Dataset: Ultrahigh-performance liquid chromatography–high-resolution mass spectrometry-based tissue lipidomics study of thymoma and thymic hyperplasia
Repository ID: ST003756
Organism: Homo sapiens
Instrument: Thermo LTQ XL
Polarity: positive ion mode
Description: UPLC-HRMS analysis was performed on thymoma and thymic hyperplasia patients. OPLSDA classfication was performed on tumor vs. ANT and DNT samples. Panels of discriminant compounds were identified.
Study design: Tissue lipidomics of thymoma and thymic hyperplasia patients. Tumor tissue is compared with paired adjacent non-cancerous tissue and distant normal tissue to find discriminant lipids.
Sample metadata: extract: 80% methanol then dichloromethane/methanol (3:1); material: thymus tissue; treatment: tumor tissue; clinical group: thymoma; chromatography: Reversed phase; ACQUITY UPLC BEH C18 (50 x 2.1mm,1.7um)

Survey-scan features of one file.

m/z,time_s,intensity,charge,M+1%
200.125,533,3.3e4,-,-
728.550,533,2.7e4,-,-
760.743,533,2.3e4,-,-
761.544,533,2.3e4,-,-
618.350,533,1.4e4,-,-
174.691,533,1.3e4,-,-
315.487,533,1.2e4,-,-
740.523,534,2.3e4,-,-
241.545,534,1.4e4,-,-
787.648,535,1.1e5,1,32
790.611,535,6.6e4,-,-
764.560,535,4.5e4,-,-
787.980,535,1.3e4,-,-
720.545,536,9.8e4,-,-
810.645,536,7.2e4,-,-
810.565,536,6.9e4,-,-
786.505,536,5.2e4,1,51
761.562,536,4.3e4,-,-
786.435,536,3.0e4,-,-
786.836,536,2.9e4,-,-
728.604,536,2.9e4,-,-
170.066,536,1.5e4,-,-
294.577,536,1.1e4,-,-
786.159,536,1.0e4,-,-
786.370,537,2.8e4,3,195
786.297,537,2.1e4,2,144
786.321,537,1.7e4,-,-
813.646,537,1.7e4,-,-
810.496,537,1.3e4,-,-
786.236,537,1.2e4,-,-
809.652,537,7.9e4,-,-
787.702,537,3.3e4,-,-
786.400,537,3.3e4,2,67
765.564,537,2.2e4,-,-
786.306,537,2.2e4,2,138
767.579,537,2.1e4,-,-
787.817,537,2.0e4,-,-
820.584,537,1.5e4,-,-
786.684,538,9.0e4,1,53
200.122,538,4.8e4,-,-
659.543,538,3.3e4,-,-
786.377,538,2.5e4,-,-
786.914,538,2.5e4,1,62
786.331,538,1.9e4,-,-
315.482,538,1.7e4,-,-
760.486,538,1.7e4,-,-
786.709,539,6.7e4,1,47
787.654,539,6.4e4,1,36
786.493,539,5.5e4,1,50
786.466,539,3.6e4,3,84
800.481,539,2.5e4,-,-
786.281,539,2.2e4,2,135
786.925,539,2.2e4,1,66
787.753,539,2.1e4,-,-
786.944,539,1.3e4,3,86
786.228,539,1.2e4,-,-
794.620,540,2.9e4,-,-
811.573,540,2.9e4,-,-
786.288,540,2.2e4,2,134
768.519,541,7.7e4,-,-
577.482,541,1.6e4,-,-
793.048,541,1.6e4,-,-
786.998,541,1.4e4,-,-
843.583,541,1.4e4,-,-
629.505,541,1.0e4,-,-
200.119,542,3.6e4,-,-
788.577,542,3.6e4,-,-
786.422,542,2.2e4,2,122
719.560,542,1.7e4,-,-
768.410,542,1.6e4,-,-
789.170,542,1.5e4,-,-
786.655,543,7.8e4,-,-
760.536,543,3.2e4,-,-
795.589,543,2.6e4,-,-
810.551,543,2.2e4,-,-
800.469,543,1.9e4,-,-
684.557,544,5.2e4,1,44
761.570,544,4.3e4,-,-
787.690,544,2.7e4,-,-
198.263,544,6.0e4,-,-
540.534,544,3.5e4,1,39
627.511,544,3.4e4,1,62
748.606,544,1.8e4,-,-
618.332,544,1.6e4,-,-
791.537,544,1.5e4,-,-
315.478,544,1.4e4,-,-
769.596,545,5.1e4,-,-
198.265,545,4.5e4,-,-
797.641,545,2.2e4,-,-
628.504,545,2.1e4,-,-
770.530,545,1.5e4,-,-
884.522,545,1.4e4,-,-
627.529,545,1.3e4,-,-
751.596,545,1.2e4,-,-
852.506,545,1.1e4,-,-
170.680,545,1.1e4,-,-
172.685,545,1.1e4,-,-
769.584,546,8.4e4,1,31
786.900,546,1.7e4,-,-
787.730,546,1.5e4,-,-
749.535,546,1.3e4,-,-
200.125,547,3.2e4,-,-
192.141,547,2.6e4,-,-
627.492,547,1.5e4,-,-
797.590,547,1.5e4,-,-
767.545,547,1.3e4,-,-
382.332,547,1.2e4,-,-
824.614,548,7.9e4,1,57
603.500,548,1.4e4,-,-
241.538,548,1.3e4,-,-
966.142,549,2.1e4,-,-
846.637,549,2.1e4,-,-
758.610,549,1.4e4,-,-
192.392,549,1.4e4,-,-
799.629,549,1.2e4,-,-
740.524,549,1.1e4,-,-
660.556,550,4.6e4,-,-
734.548,550,2.8e4,-,-
577.495,550,2.0e4,-,-
792.587,550,1.9e4,1,59
797.575,550,1.6e4,-,-
786.805,550,1.6e4,-,-
823.639,551,9.3e4,-,-
760.555,551,7.3e4,-,-
769.530,551,6.2e4,-,-
810.569,551,4.5e4,-,-
786.514,551,3.2e4,1,44
788.549,551,2.7e4,-,-
653.526,551,1.2e4,-,-
338.334,551,1.2e4,-,-
729.608,551,1.1e4,-,-
810.646,551,4.9e4,-,-
889.649,551,3.8e4,-,-
796.589,551,3.2e4,-,-
768.637,551,2.8e4,-,-
760.677,551,1.2e4,-,-
663.455,551,1.2e4,-,-
872.652,551,1.1e4,-,-
710.572,552,2.4e4,-,-
578.502,552,1.5e4,-,-
933.625,552,1.4e4,-,-
721.547,553,1.7e4,-,-
748.530,553,1.6e4,-,-
752.544,553,1.5e4,-,-
757.624,553,1.0e4,-,-
888.646,554,4.6e4,-,-
603.503,554,2.0e4,1,60
768.615,555,4.0e4,-,-
786.725,555,2.1e4,-,-
768.524,556,9.5e4,1,48
768.454,556,2.0e4,-,-
770.542,556,1.7e4,-,-
864.638,556,1.3e4,-,-
687.201,557,5.8e4,1,33
768.604,557,4.7e4,1,53
718.598,557,2.7e4,-,-
768.467,557,2.6e4,-,-
768.642,557,2.4e4,-,-
820.583,557,2.1e4,1,56
170.066,557,1.7e4,-,-
760.519,557,1.6e4,-,-
787.743,557,1.3e4,-,-
718.606,558,2.8e4,-,-
908.622,558,1.8e4,-,-
628.500,558,1.6e4,-,-
200.117,558,1.4e4,-,-
552.534,558,1.4e4,-,-
187.126,558,1.1e4,-,-
768.622,559,4.6e4,1,39
810.655,559,2.9e4,-,-
786.701,559,2.5e4,-,-
760.532,559,2.3e4,-,-
761.626,559,2.1e4,-,-
802.575,559,1.7e4,-,-
711.576,559,1.3e4,-,-
810.529,559,1.2e4,-,-
541.539,559,1.2e4,-,-
238.144,559,1.0e4,-,-
746.597,559,5.5e4,-,-
786.657,559,3.9e4,-,-
790.533,559,3.0e4,-,-
769.494,559,2.1e4,-,-
760.648,559,1.7e4,-,-
198.260,560,5.3e4,-,-
761.559,560,2.5e4,-,-
810.566,560,2.4e4,-,-
339.345,560,1.4e4,-,-
811.649,560,1.3e4,-,-
837.639,561,2.9e4,-,-
812.711,561,2.8e4,-,-
605.521,561,1.2e4,-,-
812.572,562,9.3e4,-,-
812.697,562,5.4e4,-,-
966.165,562,1.9e4,-,-
803.576,562,1.1e4,-,-
812.558,563,7.3e4,1,50
200.121,563,3.6e4,-,-
745.619,563,3.2e4,-,-
812.499,563,2.5e4,-,-
787.534,563,1.6e4,-,-
714.545,563,1.4e4,-,-
748.529,563,1.2e4,-,-
627.510,564,3.9e4,-,-
813.536,564,2.7e4,-,-
605.506,564,1.7e4,-,-
813.596,565,1.1e5,-,-
768.585,565,9.3e4,-,-
787.584,565,6.8e4,-,-
786.555,565,3.7e4,-,-
761.614,565,2.2e4,-,-
760.537,565,1.6e4,-,-
618.348,565,1.4e4,-,-
1196.961,565,1.1e4,-,-
813.652,566,9.0e4,1,28
203.157,566,3.8e4,-,-
203.408,566,1.8e4,-,-
812.388,566,1.4e4,3,194
915.666,566,1.4e4,-,-
751.595,566,1.4e4,-,-
315.486,566,1.3e4,-,-
241.544,566,1.2e4,-,-
756.554,566,1.1e4,-,-
793.029,566,1.1e4,-,-
200.123,566,3.5e4,-,-
813.690,566,3.2e4,-,-
734.549,566,2.0e4,-,-
304.300,567,1.3e4,-,-
198.255,568,4.9e4,-,-
752.596,568,1.7e4,-,-
837.545,568,1.6e4,-,-
744.618,568,1.6e4,-,-
813.484,568,1.2e4,-,-
812.516,569,3.8e4,1,45
812.717,569,3.5e4,1,42
812.491,569,2.6e4,1,44
752.540,569,2.5e4,-,-
752.529,569,2.0e4,-,-
734.599,569,1.5e4,-,-
812.855,569,1.2e4,-,-
788.588,569,1.2e4,-,-
812.559,570,7.6e4,-,-
688.198,570,1.5e4,-,-
704.579,570,1.2e4,-,-
552.534,570,1.2e4,-,-
629.521,570,1.2e4,-,-
198.335,570,1.2e4,-,-
914.662,571,2.4e4,-,-
813.712,571,2.1e4,-,-
603.499,571,1.9e4,-,-
813.473,571,1.3e4,-,-
877.548,571,1.2e4,-,-
787.668,571,1.1e4,-,-
734.625,572,1.7e4,-,-
744.495,572,1.0e4,-,-
813.690,573,2.6e4,-,-
627.524,573,2.3e4,-,-
790.626,573,1.5e4,-,-
744.628,573,1.2e4,-,-
812.676,574,5.1e4,-,-
793.570,574,4.1e4,-,-
825.618,574,3.7e4,-,-
200.121,574,3.3e4,-,-
790.587,574,3.3e4,1,34
744.528,574,2.6e4,-,-
835.667,574,1.5e4,-,-
628.515,574,1.3e4,-,-
808.620,574,1.2e4,-,-
122.125,574,1.1e4,-,-
812.321,574,1.1e4,2,131
812.348,574,1.1e4,-,-
812.545,574,7.5e4,-,-
745.620,575,2.3e4,-,-
794.627,575,2.1e4,-,-
812.807,575,1.6e4,-,-
605.502,575,1.6e4,-,-
966.141,575,1.4e4,-,-
908.622,575,1.3e4,-,-
851.634,575,1.1e4,-,-
813.730,575,1.1e4,-,-
841.640,576,2.7e4,-,-
814.662,576,1.9e4,-,-
811.630,576,1.8e4,-,-
720.544,576,1.5e4,-,-
718.597,576,1.2e4,-,-
812.738,577,3.2e4,1,42
813.573,578,3.6e4,-,-
812.748,578,2.5e4,1,55
752.530,578,1.8e4,-,-
734.540,578,1.6e4,-,-
816.590,578,1.2e4,-,-
817.576,579,3.3e4,-,-
768.523,579,3.1e4,-,-
790.528,579,2.8e4,-,-
774.570,579,1.6e4,-,-
466.498,579,1.5e4,-,-
721.629,579,1.5e4,-,-
200.120,580,3.3e4,-,-
605.528,580,2.6e4,-,-
812.741,580,1.9e4,1,74
750.618,580,1.7e4,-,-
812.469,580,1.6e4,3,95
850.571,580,1.6e4,1,71
846.636,580,1.5e4,1,50
907.609,580,1.3e4,-,-
604.505,580,1.3e4,-,-
812.392,580,1.1e4,-,-
826.619,580,1.0e4,-,-
746.631,581,1.0e5,1,40
752.583,581,2.8e4,-,-
603.509,581,2.3e4,1,63
776.579,581,2.0e4,-,-
606.508,581,1.3e4,-,-
790.516,581,1.3e4,-,-
812.708,582,3.7e4,-,-
838.654,582,2.4e4,-,-
746.539,582,2.4e4,1,59
746.508,582,1.6e4,-,-
746.704,582,1.6e4,-,-
829.677,582,1.3e4,-,-
812.455,582,1.3e4,3,121
720.528,582,1.1e4,-,-
198.255,583,4.5e4,-,-
760.543,583,1.3e4,-,-
768.523,584,2.0e4,1,42
186.654,584,1.8e4,-,-
734.609,584,1.2e4,-,-
747.582,585,3.5e4,-,-
786.569,585,3.4e4,-,-
760.554,585,3.0e4,-,-
796.588,586,3.1e4,-,-
746.544,586,2.2e4,-,-
734.544,586,1.4e4,-,-
767.542,586,1.1e4,-,-
761.625,586,1.1e4,-,-
801.619,587,8.9e4,-,-
813.595,587,4.0e4,1,35
605.514,587,2.3e4,-,-
774.638,587,1.7e4,-,-
606.525,587,1.1e4,-,-
816.574,588,7.2e4,-,-
778.559,588,1.7e4,-,-
866.589,588,1.6e4,-,-
618.334,588,1.2e4,-,-
790.615,588,1.1e4,-,-
811.629,589,1.8e4,-,-
804.589,589,1.8e4,1,30
850.630,589,1.6e4,-,-
605.497,589,1.3e4,-,-
639.496,589,1.2e4,-,-
662.575,590,1.0e4,-,-
747.574,590,3.8e4,-,-
746.677,590,2.5e4,1,55
793.584,590,1.3e4,-,-
200.117,590,1.3e4,-,-
742.575,591,1.2e4,1,63
384.358,591,1.1e4,-,-
746.546,592,2.4e4,1,52
818.601,592,1.7e4,1,56
720.536,592,1.1e4,-,-
524.540,593,8.0e4,1,31
755.579,593,5.8e4,1,24
198.249,593,4.0e4,-,-
746.655,593,3.4e4,1,42
842.590,593,1.5e4,-,-
784.621,593,1.0e4,-,-
720.646,593,1.0e4,-,-
746.665,594,2.5e4,1,56
636.547,594,2.2e4,-,-
786.654,594,1.4e4,-,-
720.636,594,1.3e4,-,-
789.624,594,1.2e4,-,-
812.590,595,7.5e4,-,-
746.641,595,7.2e4,1,48
198.251,595,3.4e4,-,-
720.625,595,2.9e4,-,-
720.568,595,2.8e4,-,-
760.560,595,2.4e4,-,-
786.573,595,2.3e4,-,-
775.623,595,2.2e4,-,-
753.580,595,2.1e4,1,62
797.660,595,1.5e4,-,-
810.578,595,1.3e4,1,78
765.562,595,1.3e4,-,-
787.637,595,1.2e4,-,-
734.599,595,1.1e4,-,-
746.720,595,1.1e4,-,-
687.575,596,3.9e4,-,-
655.469,596,1.5e4,-,-
812.525,596,1.5e4,-,-
790.585,596,1.4e4,-,-
812.499,596,1.1e4,-,-
798.602,596,1.1e4,-,-
843.593,596,1.1e4,-,-
769.592,597,2.9e4,-,-
789.547,597,1.9e4,-,-
746.691,597,1.7e4,-,-
812.710,597,1.6e4,-,-
746.510,597,1.1e4,-,-
746.580,598,7.7e4,-,-
790.532,598,1.7e4,-,-
